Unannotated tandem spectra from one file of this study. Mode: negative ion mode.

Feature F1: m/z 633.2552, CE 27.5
191.0555 100
135.0442 73
93.0333 25
441.1915 24
351.0718 17
633.2458 17
179.0342 15
173.0447 10
308.0905 10
133.0285 9

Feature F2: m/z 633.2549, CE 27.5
191.0554 100
135.0441 21
441.1916 19
85.0282 11
633.2526 9
93.0334 7
397.2018 7
160.0156 6
161.0237 5
351.0715 5

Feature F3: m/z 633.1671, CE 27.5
175.0239 100
457.1350 58
115.0025 47
87.0075 28
71.0125 19
59.0125 14
127.0391 10
101.0232 10
96.9589 9
153.0547 8

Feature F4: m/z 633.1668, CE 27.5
175.0240 100
457.1351 64
115.0025 51
87.0075 39
71.0125 17
59.0125 16
127.0392 8
458.1388 7
153.0547 7
101.0232 6

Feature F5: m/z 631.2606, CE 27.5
225.1127 100
207.1021 55
199.0970 52
191.0555 47
109.0647 38
243.1234 30
163.1120 17
59.0125 14
439.1769 12
171.1015 10

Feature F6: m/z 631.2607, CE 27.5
207.1021 100
109.0647 83
163.1120 41
225.1127 37
59.0126 20
97.0283 16
181.1225 15
71.0125 13
83.0490 9
135.0804 8

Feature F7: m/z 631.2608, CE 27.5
225.1127 100
191.0554 71
199.0969 66
207.1021 55
243.1234 40
109.0648 36
59.0125 25
93.0333 22
183.1017 19
163.1119 18

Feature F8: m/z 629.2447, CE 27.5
195.0655 100
165.0547 62
59.0125 56
150.0313 41
407.1708 28
149.0235 7
196.0697 6
180.0420 4
191.0552 4
359.1493 3

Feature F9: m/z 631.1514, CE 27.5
569.1509 100
99.0076 67
165.0183 60
587.1616 52
179.0338 52
59.0125 45
101.0231 37
61.9871 36
135.0439 36
68.9968 34

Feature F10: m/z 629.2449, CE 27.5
59.0125 100
89.0231 96
71.0125 62
179.0552 44
119.0339 43
101.0232 30
113.0232 27
85.0282 11
161.0444 10
143.0338 9

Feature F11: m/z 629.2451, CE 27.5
59.0125 100
359.1497 76
165.0547 55
195.0655 47
407.1708 47
149.0234 39
150.0313 34
164.0471 13
344.1271 12
360.1531 8

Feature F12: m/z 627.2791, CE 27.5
627.2796 100
152.9949 62
78.9577 48
311.2230 35
241.0116 25
191.0556 24
211.1335 12
96.9684 11
293.2115 9
315.0490 9

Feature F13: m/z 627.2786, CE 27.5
627.2791 100
152.9949 62
78.9578 54
311.2231 27
241.0114 23
191.0555 21
211.1338 12
197.1177 9
293.2125 9
315.0483 9

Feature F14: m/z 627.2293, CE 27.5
59.0125 100
89.0231 74
71.0126 62
191.0553 38
101.0232 32
179.0550 30
119.0339 27
113.0233 26
209.0815 15
85.0282 15

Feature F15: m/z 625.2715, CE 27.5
209.1176 100
397.1347 28
227.1284 21
59.0125 19
415.1457 18
89.0231 15
71.0125 14
101.0232 12
191.0554 10
210.1212 6

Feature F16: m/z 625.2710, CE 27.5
209.1177 100
397.1348 26
191.0554 21
59.0125 21
415.1455 17
227.1284 16
71.0125 15
89.0232 14
101.0232 13
83.0490 7

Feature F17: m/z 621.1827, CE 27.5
165.0548 100
147.0442 36
473.1300 24
121.0284 23
429.1401 21
59.0125 18
101.0232 18
93.0334 18
577.1924 14
153.0548 13

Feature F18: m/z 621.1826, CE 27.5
209.0450 100
191.0345 47
147.0442 19
429.1401 13
72.9918 11
621.1747 10
69.0333 8
153.0549 7
59.0126 6
101.0232 6

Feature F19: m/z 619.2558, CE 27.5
459.1826 100
533.2192 93
619.2556 76
78.9578 51
518.1956 47
255.2329 40
152.9949 29
460.1861 18
534.2219 18
473.1980 15

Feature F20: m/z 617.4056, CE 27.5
307.1913 100
289.1807 77
197.1176 36
309.2070 33
325.2014 29
245.1909 18
78.9578 14
171.1018 14
153.0911 13
191.1436 9

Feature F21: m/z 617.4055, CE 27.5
307.1912 100
289.1808 80
197.1175 39
325.2017 30
309.2066 27
245.1905 19
171.1015 14
111.0803 10
153.0911 10
191.1435 9

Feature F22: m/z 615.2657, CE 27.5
203.1284 100
157.1226 22
191.0555 21
429.1402 21
209.1178 19
615.2662 18
69.0333 10
153.0549 10
101.0233 9
59.0126 8

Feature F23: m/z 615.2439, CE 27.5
191.0554 100
615.2437 85
93.0333 70
135.0441 50
173.0447 24
179.0341 15
87.0075 15
67.0176 11
85.0282 10
111.0440 10

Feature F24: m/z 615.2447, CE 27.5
165.0184 100
195.0655 86
225.0763 72
180.0420 63
567.2232 45
179.0342 28
359.1502 18
137.0235 16
210.0526 16
371.1496 15

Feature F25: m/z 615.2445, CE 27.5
93.0333 100
615.2440 58
173.0447 56
87.0075 18
67.0176 14
111.0440 12
135.0442 7
191.0555 7
134.0364 7
178.0265 5

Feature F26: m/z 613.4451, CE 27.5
295.2278 100
317.2096 48
613.4437 18
195.1385 17
277.2170 14
296.2315 10
278.1138 7
95.0491 6
361.2000 6
318.2160 4

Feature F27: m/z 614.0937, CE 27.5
61.9870 100
551.0982 69
552.0995 14
255.0302 13
536.0731 12
191.0549 7
535.0659 5
135.0441 4
177.0188 4
483.1049 4

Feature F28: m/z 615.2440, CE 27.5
93.0333 100
173.0446 57
615.2440 57
87.0074 18
67.0176 15
111.0440 12
191.0553 11
135.0442 7
134.0363 6
60.9917 5

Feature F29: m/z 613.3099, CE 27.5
61.9870 100
293.2122 3

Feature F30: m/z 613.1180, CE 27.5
191.0554 100
96.9589 56
515.1404 42
353.0880 13
93.0334 12
179.0343 7
135.0440 6
516.1447 5
78.9578 5
161.0235 4

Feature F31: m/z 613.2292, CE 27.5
165.0185 100
195.0656 73
225.0763 64
180.0420 59
565.2078 37
179.0342 26
357.1342 21
137.0235 20
369.1340 20
210.0528 11

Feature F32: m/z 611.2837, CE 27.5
611.2836 100
152.9949 65
78.9577 60
295.2276 52
191.0554 25
241.0114 23
195.1383 19
277.2170 14
96.9683 10
315.0481 9

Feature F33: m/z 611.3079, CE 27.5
611.3071 100
191.0554 90
59.0125 50
61.9870 44
183.1018 23
93.0333 20
139.1118 19
173.0450 15
449.1453 15
71.0126 13

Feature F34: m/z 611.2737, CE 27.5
523.1851 100
80.9639 54
611.2747 32
225.0069 22
79.9561 20
191.0555 17
94.9796 15
524.1865 12
164.9854 9
71.0125 7

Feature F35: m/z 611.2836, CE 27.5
611.2831 100
152.9949 65
295.2278 58
78.9577 57
241.0114 24
195.1382 17
277.2173 14
96.9684 11
315.0486 10
191.0553 7

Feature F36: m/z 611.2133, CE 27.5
165.0184 100
191.0554 100
195.0655 77
180.0420 56
449.1449 54
225.0764 54
179.0342 53
135.0442 40
367.1185 36
353.0876 34

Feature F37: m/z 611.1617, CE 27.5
209.0448 100
239.0556 66
167.0341 55
125.0234 38
371.0766 36
123.0441 33
269.0666 26
401.0876 24
81.0333 17
191.0554 17

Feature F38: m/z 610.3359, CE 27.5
536.2994 100
311.2227 85
59.0125 30
211.1335 20
537.3026 16
78.9578 14
293.2122 14
197.1176 13
199.1332 9
312.2259 8

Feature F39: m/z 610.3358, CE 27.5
536.2993 100
311.2228 92
135.0442 51
449.1452 32
59.0125 30
179.0343 28
134.0363 26
275.0926 22
211.1332 19
191.0555 18

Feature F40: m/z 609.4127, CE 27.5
293.2123 100
278.1136 68
95.0490 34
315.1941 24
294.2158 10
195.1385 10
246.1232 10
609.4127 9
223.1337 9
279.1166 4

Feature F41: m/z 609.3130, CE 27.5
549.2912 100
71.0125 64
59.0125 58
191.0554 57
89.0231 49
101.0232 35
61.9870 33
116.9274 29
149.0447 22
417.2496 21

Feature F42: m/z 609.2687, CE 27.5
609.2675 100
152.9949 69
78.9578 59
293.2124 37
241.0117 23
96.9685 12
315.0486 11
191.0553 10
195.1385 8
223.0008 6

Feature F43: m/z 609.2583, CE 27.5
609.2579 100
80.9639 71
225.0068 20
94.9795 17
164.9854 13
79.9560 11
191.0553 11
61.9870 10
152.9852 8
71.0125 8

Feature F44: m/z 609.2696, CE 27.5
609.2673 100
152.9950 69
78.9578 57
293.2123 39
241.0115 24
191.0555 20
315.0488 12
96.9685 11
223.0012 8
93.0334 7

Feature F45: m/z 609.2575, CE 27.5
523.1850 100
80.9639 71
609.2617 64
79.9560 54
225.0069 33
152.9949 24
78.9577 22
293.2119 19
94.9796 17
524.1884 14

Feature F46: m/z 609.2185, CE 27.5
165.0548 100
191.0554 60
153.0548 48
147.0442 40
461.1671 39
121.0285 33
93.0333 28
609.2187 28
121.0648 19
101.0232 16

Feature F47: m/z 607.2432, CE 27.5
607.2430 100
80.9639 60
225.0068 16
79.9561 14
94.9796 14
164.9854 10
148.9904 7
71.0125 6
78.9846 6
152.9848 6

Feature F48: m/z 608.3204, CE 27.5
534.2834 100
309.2071 53
209.1177 51
291.1967 45
59.0125 34
78.9578 25
535.2865 15
191.0554 13
61.9870 13
165.1277 12

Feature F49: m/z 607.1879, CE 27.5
101.0232 100
499.1458 100
59.0125 68
68.9969 57
163.0392 55
607.1879 43
71.0126 38
191.0343 34
69.0332 34
127.0389 32

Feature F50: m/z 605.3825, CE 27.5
291.1967 100
605.3823 32
165.1277 27
313.1786 25
88.9868 16
247.2066 14
292.2000 9
244.1081 7
273.1863 7
93.0334 5

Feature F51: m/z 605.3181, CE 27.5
605.3179 100
59.0125 54
61.9870 27
71.0125 24
89.0231 23
131.0339 21
191.0553 19
96.9588 16
101.0232 14
149.0446 8

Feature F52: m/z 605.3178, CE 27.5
605.3175 100
59.0125 42
89.0231 31
71.0125 28
61.9870 23
99.0076 22
191.0555 15
101.0233 14
73.0282 12
96.9590 9

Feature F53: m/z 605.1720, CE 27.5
102.9847 100
101.0232 75
59.0125 73
457.1347 68
69.0333 58
71.0125 50
153.0549 50
89.0232 41
501.1610 37
68.9968 32

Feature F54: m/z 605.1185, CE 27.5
102.9847 100
457.1350 74
153.0547 28
69.0333 22
101.0232 20
71.0125 20
115.0026 14
59.0125 13
58.9947 13
93.0333 10

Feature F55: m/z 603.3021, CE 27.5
603.3021 100
59.0125 65
191.0555 34
89.0231 32
71.0125 30
131.0340 23
101.0232 16
87.0075 11
149.0446 10
96.9589 9

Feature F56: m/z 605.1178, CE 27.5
102.9847 100
457.1350 67
153.0547 29
69.0333 24
101.0232 23
71.0126 21
59.0125 17
93.0333 15
115.0026 14
58.9948 13

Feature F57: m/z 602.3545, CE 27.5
602.3542 100
59.0125 69
71.0125 30
191.0553 27
89.0231 20
101.0232 18
422.2911 17
85.0282 11
113.0235 9
119.0337 8

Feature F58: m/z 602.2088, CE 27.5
61.9870 100
147.0654 3
59.0125 2

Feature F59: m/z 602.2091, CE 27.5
61.9870 100

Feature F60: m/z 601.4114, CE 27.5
291.1966 100
309.2071 79
327.2172 22
165.1277 19
247.2060 13
155.1068 10
292.2002 9
171.1017 8
310.2094 7
273.1857 5

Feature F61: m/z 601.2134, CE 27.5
601.2137 100
95.0490 83
73.0282 71
215.0921 67
121.0284 58
191.0554 57
69.0332 48
141.0547 43
127.0391 42
97.0647 42

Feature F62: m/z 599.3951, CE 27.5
61.9870 100
209.1177 4
171.1018 3
289.1816 2
59.0124 2
307.1918 2

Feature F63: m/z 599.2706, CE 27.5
211.1333 100
191.0554 7
183.1381 6
212.1367 6
59.0125 3
209.1175 2

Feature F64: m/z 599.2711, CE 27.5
211.1334 100
183.1384 7
212.1368 6
191.0552 4
59.0125 3
101.0231 2
581.2587 2

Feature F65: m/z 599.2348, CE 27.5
59.0125 100
191.0555 25
165.0548 25
150.0312 23
199.0968 22
155.1067 20
177.0548 19
162.0314 15
343.1399 14
61.9870 12

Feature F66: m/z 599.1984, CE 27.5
191.0553 100
96.9589 34
165.0547 16
353.0876 16
61.9870 14
93.0333 13
599.1979 11
150.0314 10
96.9682 9
201.1123 8

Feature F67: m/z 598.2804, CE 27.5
306.0764 100
143.0452 55
128.0342 42
272.0887 32
211.1335 20
254.0778 18
74.0234 16
160.0065 14
99.0552 14
210.0881 11

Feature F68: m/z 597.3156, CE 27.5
61.9870 100
295.2271 3

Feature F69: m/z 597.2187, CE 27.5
121.0285 100
59.0125 80
209.0449 67
71.0126 60
89.0233 48
195.0657 28
191.0556 27
179.0549 27
101.0232 23
165.0187 21

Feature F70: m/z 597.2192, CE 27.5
59.0125 100
89.0231 79
71.0126 73
121.0285 71
209.0453 51
101.0232 44
191.0551 43
119.0342 31
179.0553 31
399.1437 28

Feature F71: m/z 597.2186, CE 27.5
165.0184 100
195.0655 72
180.0419 63
225.0763 54
387.1447 48
59.0125 35
71.0125 35
89.0231 29
179.0341 26
101.0231 18

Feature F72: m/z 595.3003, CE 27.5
61.9870 100
521.3076 10
296.2312 5
78.9577 4
295.2276 4
59.0125 3
80.9639 2
293.2124 2
520.3052 2

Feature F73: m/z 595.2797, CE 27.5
595.2791 100
80.9639 65
61.9870 24
225.0071 18
94.9796 14
164.9856 9
79.9561 9
152.9854 7
71.0125 6
122.9747 5

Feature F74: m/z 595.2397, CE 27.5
191.0554 100
93.0334 30
563.2130 26
371.1497 21
327.1599 11
173.0447 10
595.2392 9
135.0442 8
85.0282 8
87.0074 7

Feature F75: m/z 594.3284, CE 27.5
61.9870 100
78.9578 3

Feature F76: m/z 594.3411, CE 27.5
295.2277 100
520.3041 67
59.0125 21
195.1384 17
277.2172 15
521.3080 11
78.9578 9
296.2312 9
242.0796 4
152.9951 3

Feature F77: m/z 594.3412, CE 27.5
295.2276 100
520.3041 67
59.0125 23
195.1382 22
277.2169 18
78.9578 12
296.2318 9
191.0556 8
521.3079 8
152.9949 5

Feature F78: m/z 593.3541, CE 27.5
191.0554 100
59.0125 78
285.0403 71
80.9638 56
284.0327 51
489.3431 46
93.0334 40
71.0125 33
85.0282 29
173.0448 27

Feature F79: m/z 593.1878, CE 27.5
181.0499 100
163.0392 32
119.0492 24
135.0442 22
429.1401 11
191.0554 10
593.1899 9
72.9919 7
153.0547 6
69.0333 6

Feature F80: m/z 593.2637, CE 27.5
593.2631 100
80.9639 63
79.9561 31
225.0069 20
94.9796 14
164.9853 11
71.0125 8
152.9852 7
78.9847 7
122.9746 6

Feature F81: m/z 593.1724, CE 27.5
191.0553 100
112.9869 24
71.0125 17
85.0282 12
93.0333 12
173.0448 9
173.0080 9
59.0125 8
99.0077 8
393.0824 8

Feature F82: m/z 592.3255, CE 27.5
293.2122 100
518.2886 80
59.0125 29
78.9577 15
195.1383 13
80.9639 12
519.2915 11
294.2150 10
223.1335 9
191.0553 7

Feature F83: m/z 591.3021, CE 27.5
89.0232 100
149.0446 92
59.0125 88
71.0125 73
191.0554 53
101.0232 53
131.0340 42
531.2821 36
284.0326 29
255.0295 20

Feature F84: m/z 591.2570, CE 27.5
78.9577 100
209.1176 86
152.9948 58
591.2570 51
363.1212 41
61.9870 33
191.0554 21
227.1284 14
381.1319 11
96.9683 8

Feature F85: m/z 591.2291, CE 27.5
88.9868 100
191.0553 25
89.0232 21
60.9918 14
59.0125 5
255.0291 4
285.0395 4
88.0026 4
283.0243 4
87.0076 4

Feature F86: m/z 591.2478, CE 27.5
591.2479 100
80.9639 73
225.0071 20
94.9797 16
79.9561 13
164.9857 12
191.0555 11
71.0126 8
152.9852 7
148.9905 7

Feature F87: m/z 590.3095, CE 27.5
291.1966 100
516.2729 51
165.1276 23
59.0125 21
191.0553 15
78.9578 12
247.2063 11
292.1997 8
517.2751 7
273.1860 7

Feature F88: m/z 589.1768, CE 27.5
133.0496 100
61.9870 85
473.1297 45
121.0284 31
101.0232 31
429.1398 25
93.0333 23
59.0125 20
87.0439 18
153.0547 18

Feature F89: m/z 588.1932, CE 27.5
61.9870 100
133.0496 16
473.1299 7
121.0283 5
429.1386 4
101.0232 4
93.0333 3
59.0125 3
545.1865 3
89.0231 3

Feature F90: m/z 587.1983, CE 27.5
131.0704 100
61.9870 54
473.1299 34
429.1397 23
121.0284 21
85.0647 19
101.0232 18
93.0334 17
59.0125 15
543.2080 15

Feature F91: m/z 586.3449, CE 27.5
61.9870 100
191.0555 6
285.0402 2

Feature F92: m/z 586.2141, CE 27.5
61.9870 100
191.0553 3
165.0549 3

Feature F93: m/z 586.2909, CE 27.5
293.2122 100
78.9578 20
223.1335 19
113.0961 16
152.9950 11
294.2155 10
536.3005 10
195.1383 9
242.0795 8
518.2890 6

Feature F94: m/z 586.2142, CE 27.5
61.9870 100
128.0343 11
165.0548 8
542.2831 8
102.0548 5
191.0553 4
413.2412 4
130.0862 4
146.0453 3
147.0443 3

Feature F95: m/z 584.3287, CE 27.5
61.9870 100
191.0554 5

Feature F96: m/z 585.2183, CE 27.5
155.1068 100
199.0969 96
121.0284 47
95.0490 46
585.2182 36
139.0027 25
241.1079 24
127.0391 24
101.0232 21
301.1288 20

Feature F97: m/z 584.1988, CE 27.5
61.9870 100
165.0548 9
150.0314 8
191.0553 6
195.0655 6
103.0388 3
71.0124 3
59.0125 2
537.2119 2
507.2009 2

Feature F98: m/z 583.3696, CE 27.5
61.9870 100
523.3484 56
59.0125 27
191.0554 24
71.0125 19
101.0232 16
165.0548 12
73.0281 12
89.0231 12
524.3514 10

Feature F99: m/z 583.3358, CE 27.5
61.9870 100
282.2519 4
281.2484 4
283.2549 3

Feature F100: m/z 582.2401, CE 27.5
61.9870 100
522.2579 5
59.0125 3
71.0126 3
89.0232 3
191.0551 2

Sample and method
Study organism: Lonicera japonica
Acquired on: Q Exactive
Dataset: Reference metabolome of Lonicera japonica, several tissues, redundant spectra removed
